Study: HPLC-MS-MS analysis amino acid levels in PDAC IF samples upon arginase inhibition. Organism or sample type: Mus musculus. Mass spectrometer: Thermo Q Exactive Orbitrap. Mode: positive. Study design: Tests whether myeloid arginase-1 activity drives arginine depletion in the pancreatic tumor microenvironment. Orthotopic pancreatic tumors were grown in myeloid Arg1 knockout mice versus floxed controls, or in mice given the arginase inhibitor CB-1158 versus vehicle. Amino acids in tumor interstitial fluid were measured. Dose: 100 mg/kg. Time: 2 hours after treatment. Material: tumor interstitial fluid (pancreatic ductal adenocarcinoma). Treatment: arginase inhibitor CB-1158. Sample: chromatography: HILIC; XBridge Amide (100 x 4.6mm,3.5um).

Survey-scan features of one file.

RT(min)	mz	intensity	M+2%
4.25	284.115	6.9e4	-
4.25	91.052	5.9e4	-
4.25	76.074	5.8e4	-
4.25	198.185	4.7e4	-
4.25	359.146	4.3e4	-
4.25	169.133	4.0e4	-
4.27	246.152	4.7e5	-
4.27	474.326	4.3e5	-
4.27	430.300	3.2e5	-
4.27	386.275	2.6e5	-
4.27	250.159	2.2e5	-
4.27	193.143	1.9e5	-
4.27	318.279	1.8e5	-
4.27	252.157	1.6e5	-
4.27	346.310	1.6e5	-
4.27	106.291	8.4e4	-
4.27	295.226	8.0e4	-
4.27	313.237	5.7e4	-
4.27	319.151	5.3e4	-
4.27	418.243	4.4e4	-
4.29	256.300	7.9e5	-
4.29	299.161	4.7e5	-
4.29	268.131	4.3e5	-
4.29	456.404	4.1e5	-
4.29	282.279	3.8e5	-
4.29	96.802	3.7e5	-
4.29	495.256	3.5e5	-
4.29	432.192	3.2e5	-
4.29	242.284	3.0e5	-
4.29	228.159	2.8e5	-
4.29	229.191	2.5e5	-
4.29	386.945	2.5e5	-
4.29	451.229	2.4e5	-
4.29	454.389	2.3e5	-
4.29	342.249	2.0e5	-
4.29	422.284	2.0e5	-
4.29	215.175	1.9e5	-
4.29	372.348	1.8e5	-
4.29	407.203	1.8e5	-
4.29	444.298	1.6e5	-
4.29	89.059	1.6e5	-
4.29	298.274	1.5e5	-
4.29	317.211	1.4e5	-
4.29	243.099	1.4e5	-
4.29	363.178	1.3e5	-
4.29	210.149	1.2e5	-
4.29	343.188	1.1e5	-
4.29	430.390	1.0e5	-
4.29	476.372	8.2e4	-
4.29	398.289	7.7e4	-
4.29	195.138	7.6e4	-
4.29	216.159	6.6e4	-
4.29	208.162	6.4e4	-
4.29	332.207	6.1e4	-
4.29	485.182	6.0e4	-
4.29	362.759	6.0e4	-
4.29	357.167	5.3e4	-
4.29	62.060	4.6e4	-
4.29	225.189	4.3e4	-
4.32	372.310	7.5e5	-
4.32	482.323	7.4e5	-
4.32	464.313	6.3e5	-
4.32	398.325	5.2e5	-
4.32	302.305	5.0e5	-
4.32	454.292	4.8e5	-
4.32	218.982	4.8e5	-
4.32	416.285	4.2e5	-
4.32	353.232	4.1e5	-
4.32	402.269	4.0e5	-
4.32	460.311	4.0e5	-
4.32	478.292	3.6e5	-
4.32	480.308	3.3e5	-
4.32	393.188	3.3e5	-
4.32	343.295	3.3e5	-
4.32	328.233	3.2e5	-
4.32	468.308	3.1e5	-
4.32	370.294	2.8e5	-
4.32	446.294	2.7e5	-
4.32	214.253	2.6e5	-
4.32	490.321	2.5e5	-
4.32	335.221	2.3e5	-
4.32	462.298	2.3e5	-
4.32	396.310	2.3e5	-
4.32	329.316	2.2e5	-
4.32	402.358	1.9e5	-
4.32	184.073	1.8e5	-
4.32	344.279	1.7e5	-
4.32	348.325	1.6e5	-
4.32	394.295	1.6e5	-
4.32	299.149	1.6e5	-
4.32	452.373	1.6e5	-
4.32	201.159	1.5e5	-
4.32	423.274	1.4e5	-
4.32	371.327	1.3e5	-
4.32	450.358	1.3e5	-
4.32	320.294	1.1e5	-
4.32	284.207	1.0e5	-
4.32	415.276	1.0e5	-
4.32	125.000	9.7e4	-
4.32	232.190	9.0e4	-
4.32	419.315	8.8e4	-
4.32	352.247	8.8e4	-
4.32	337.144	8.7e4	-
4.32	244.263	8.5e4	-
4.32	124.083	7.2e4	-
4.32	319.227	6.7e4	-
4.32	337.237	6.5e4	-
4.32	300.326	6.1e4	-
4.32	375.214	5.0e4	-
4.32	155.118	4.7e4	-
4.34	423.198	5.6e5	-
4.34	481.240	5.1e5	-
4.34	437.214	4.4e5	-
4.34	301.285	3.0e5	-
4.34	228.268	2.5e5	-
4.34	349.162	2.4e5	-
4.34	279.647	1.4e5	-
4.34	190.144	1.3e5	-
4.34	363.199	1.1e5	-
4.34	368.280	1.1e5	-
4.34	422.325	9.9e4	-
4.34	440.336	9.9e4	-
4.34	200.237	9.5e4	-
4.34	372.274	9.5e4	-
4.34	288.160	9.5e4	-
4.34	465.266	7.9e4	-
4.34	377.214	6.8e4	-
4.34	302.176	6.4e4	-
4.34	316.175	5.6e4	-
4.34	489.815	5.4e4	-
4.34	267.180	4.9e4	-
4.36	489.162	4.6e5	-
4.36	391.188	2.0e5	-
4.36	163.133	1.1e5	-
4.36	337.104	1.0e5	-
4.36	167.048	9.4e4	-
4.36	421.240	8.7e4	-
4.36	211.273	4.6e4	-
4.39	165.051	7.8e5	-
4.39	199.001	5.1e5	-
4.39	203.223	4.6e5	-
4.39	240.065	2.3e5	-
4.39	185.021	2.2e5	-
4.39	206.077	2.1e5	-
4.39	200.996	2.0e5	-
4.39	158.012	2.0e5	-
4.39	262.201	1.9e5	-
4.39	297.991	1.9e5	-
4.39	339.017	1.9e5	-
4.39	183.061	1.5e5	-
4.39	218.033	1.5e5	-
4.39	139.018	1.2e5	-
4.39	288.300	9.4e4	-
4.39	98.975	8.9e4	-
4.39	182.026	7.1e4	-
4.39	104.107	6.8e4	-
4.39	226.048	6.6e4	-
4.39	263.031	6.4e4	-
4.39	224.088	5.5e4	-
4.39	197.960	5.0e4	-
4.41	129.139	2.2e5	-
4.41	239.977	7.8e4	-
4.41	266.151	7.2e4	-
4.41	158.165	6.2e4	-
4.41	379.993	5.1e4	-
4.41	206.027	4.8e4	-
4.41	112.112	4.8e4	-
4.41	250.178	3.5e4	-
4.44	196.952	3.5e5	-
4.44	61.029	6.5e4	-
4.44	254.961	3.3e4	-
4.46	294.929	3.6e5	-
4.46	138.938	3.3e5	-
4.46	262.982	1.7e5	-
4.46	102.055	1.2e5	-
4.46	360.958	1.0e5	-
4.46	354.941	9.7e4	-
4.46	198.010	9.2e4	-
4.46	122.964	8.6e4	-
4.46	225.072	7.8e4	-
4.46	166.051	7.3e4	-
4.46	434.312	6.4e4	-
4.46	150.058	5.9e4	-
4.46	316.920	5.6e4	-
4.46	280.953	5.4e4	-
4.46	214.963	4.7e4	-
4.46	137.046	4.6e4	-
4.46	323.040	3.9e4	-
4.46	212.201	3.5e4	-
4.46	319.981	3.3e4	-
4.49	473.264	7.5e5	4
4.49	122.081	5.5e5	-
4.49	218.943	4.8e5	-
4.49	234.917	1.9e5	-
4.49	286.212	1.3e5	-
4.49	305.136	9.6e4	-
4.49	213.934	9.6e4	-
4.49	176.113	7.7e4	-
4.49	272.233	5.8e4	-
4.49	338.967	4.6e4	-
4.49	184.045	4.3e4	-
4.49	75.057	4.2e4	-
4.49	65.019	4.2e4	-
4.49	254.911	4.2e4	-
4.49	392.906	4.0e4	-
4.49	156.984	3.9e4	-
4.49	446.236	3.8e4	-
4.49	215.932	3.5e4	-
4.49	230.917	3.3e4	-
4.51	278.955	4.9e5	-
4.51	146.019	1.9e5	-
4.51	180.978	1.9e5	-
4.51	203.008	1.9e5	-
4.51	286.249	1.6e5	-
4.51	158.154	1.3e5	-
4.51	244.034	1.2e5	-
4.51	170.129	1.2e5	-
4.51	376.932	8.6e4	-
4.51	241.083	7.3e4	-
4.51	106.086	4.8e4	-
4.51	436.944	4.8e4	-
4.51	245.136	4.2e4	-
4.51	172.153	4.0e4	-
4.51	251.185	3.6e4	-
4.51	238.987	3.6e4	-
4.51	94.930	3.2e4	-
4.51	259.151	3.2e4	-
4.53	290.243	2.0e5	-
4.53	181.037	7.9e4	-
4.53	215.125	5.2e4	-
4.53	344.984	3.5e4	-
4.53	169.134	3.3e4	-
4.58	60.064	6.1e4	-
4.58	217.084	4.2e4	-
4.58	273.167	3.6e4	-
4.60	247.166	8.0e5	-
4.60	104.992	6.8e5	-
4.60	154.122	3.7e5	-
4.60	319.172	3.0e5	-
4.60	291.120	2.8e5	-
4.60	202.969	2.8e5	-
4.60	225.029	2.2e5	-
4.60	270.191	1.6e5	-
4.60	275.146	1.6e5	-
4.60	199.999	1.6e5	-
4.60	336.149	1.3e5	-
4.60	186.995	1.1e5	-
4.60	184.181	8.8e4	-
4.60	333.188	8.0e4	-
4.60	300.946	7.3e4	-
4.60	220.941	6.9e4	-
4.60	75.044	6.4e4	-
4.60	155.087	5.6e4	-
4.60	289.162	5.4e4	-
4.60	212.175	5.0e4	-
4.60	110.060	5.0e4	-
4.60	407.225	4.2e4	-
4.60	236.915	4.2e4	-
4.60	240.953	4.2e4	-
4.60	158.081	4.2e4	-
4.60	308.020	4.1e4	-
4.60	203.183	4.1e4	-
4.60	240.076	4.0e4	-
4.60	261.110	4.0e4	-
4.60	279.958	3.6e4	-
4.60	316.175	3.5e4	-
4.60	302.196	3.3e4	-
4.60	419.097	3.2e4	-
4.63	117.113	1.6e5	-
4.63	153.090	1.5e5	-
4.63	102.091	5.7e4	-
4.70	114.091	1.9e5	-
4.70	290.127	1.7e5	-
4.70	82.945	5.0e4	-
4.70	137.943	4.8e4	-
4.70	161.993	4.5e4	-
4.70	284.972	4.4e4	-
4.70	155.126	3.7e4	-
4.70	280.096	3.6e4	-
4.73	74.060	2.9e5	-
4.73	191.008	2.2e5	-
4.73	192.066	6.4e4	-
4.73	192.231	5.4e4	-
4.73	192.129	4.9e4	-
4.73	192.174	4.5e4	-
4.73	292.046	3.8e4	-
4.75	192.150	3.1e5	-
4.75	192.167	1.6e5	-
4.75	175.034	7.9e4	-
4.75	193.159	5.5e4	-
4.75	185.128	4.6e4	-
4.75	179.128	4.5e4	-
4.75	160.880	4.1e4	-
4.75	213.123	3.5e4	-
4.77	206.982	2.0e5	-
4.77	193.156	8.7e4	-
4.77	192.144	6.6e4	-
4.77	209.138	5.0e4	-
4.77	192.139	4.4e4	-
4.77	248.185	4.2e4	-
4.77	481.261	4.0e4	-
4.77	482.306	3.7e4	-
4.80	388.253	5.3e5	-
4.80	453.209	4.7e5	7
4.80	432.279	3.8e5	-
4.80	476.306	2.5e5	-
4.80	497.235	2.4e5	-
4.80	75.076	1.5e5	-
4.80	192.147	1.1e5	-
4.80	393.209	1.1e5	-
4.80	116.107	9.1e4	-
4.80	369.285	5.2e4	-
4.80	327.201	4.4e4	-
4.80	292.211	4.4e4	-
4.80	192.188	3.7e4	-
4.82	409.183	7.1e5	5
4.82	349.183	3.0e5	-
4.82	283.175	2.9e5	-
4.82	233.201	1.9e5	-
4.82	301.284	1.8e5	-
4.82	279.102	9.8e4	-
4.82	341.227	9.4e4	-
4.82	437.234	6.4e4	-
4.85	257.179	8.1e4	-
4.85	137.071	3.7e4	-
4.88	110.071	4.5e4	-
4.90	134.071	3.7e4	-
4.92	217.104	4.3e5	-
4.92	233.078	3.7e5	-
4.92	353.232	2.1e5	-
4.92	278.108	1.6e5	-
4.92	184.003	1.4e5	-
4.92	297.201	1.2e5	-
4.92	262.134	9.3e4	-
4.92	240.152	7.3e4	-
4.92	192.253	6.1e4	-
4.92	190.922	5.9e4	-
4.92	194.117	3.8e4	-
4.92	253.175	3.5e4	-
4.92	241.191	3.2e4	-
4.94	302.243	1.2e5	-
4.94	193.408	5.9e4	-
4.94	141.066	3.4e4	-
4.97	193.405	5.5e4	-
4.97	112.062	3.5e4	-
4.99	88.076	1.3e5	-
4.99	190.925	5.9e4	-
5.02	192.151	3.3e5	-
5.02	489.162	3.3e5	-
5.02	123.941	3.2e5	-
5.02	253.164	1.0e5	-
5.02	193.157	9.2e4	-
5.02	141.102	8.9e4	-
5.02	107.967	8.9e4	-
5.02	343.259	6.7e4	-
5.02	192.179	6.6e4	-
5.02	192.190	5.2e4	-
5.02	192.175	4.7e4	-
5.02	109.076	4.3e4	-
5.02	388.268	3.3e4	-
5.04	174.149	6.6e5	-
5.04	484.206	4.5e5	-
5.04	362.241	1.6e5	-
5.04	250.201	7.2e4	-
5.04	208.918	6.6e4	-
5.04	182.081	5.8e4	-
5.04	148.993	4.5e4	-
5.04	96.056	4.2e4	-
5.04	91.058	3.6e4	-
5.07	453.343	6.1e5	-
5.07	398.312	3.4e5	-
5.07	491.299	2.9e5	-
5.07	236.166	5.3e4	-
5.07	111.066	4.1e4	-
5.07	459.351	3.9e4	-
5.07	176.992	3.2e4	-
5.09	470.369	9.6e4	-
5.09	150.055	4.1e4	-
5.12	363.244	3.4e4	-
5.14	66.034	5.9e4	-
5.19	173.078	7.6e4	-
5.19	208.154	4.9e4	-
5.19	143.081	3.7e4	-
5.19	300.822	3.5e4	-
5.21	282.851	4.7e4	-
5.24	81.047	3.2e4	-
5.26	98.071	3.8e4	-
5.29	180.109	3.9e4	-
5.31	124.087	3.9e5	-
5.31	340.259	2.2e5	-
5.31	240.866	1.9e5	-
5.31	224.892	1.7e5	-
5.31	325.843	1.0e5	-
5.31	341.817	5.7e4	-
5.31	242.864	4.8e4	-
5.31	474.326	4.0e4	-
5.31	394.352	3.6e4	-
5.34	79.029	4.3e5	-
5.34	141.913	1.4e5	-
5.34	298.824	7.0e4	-
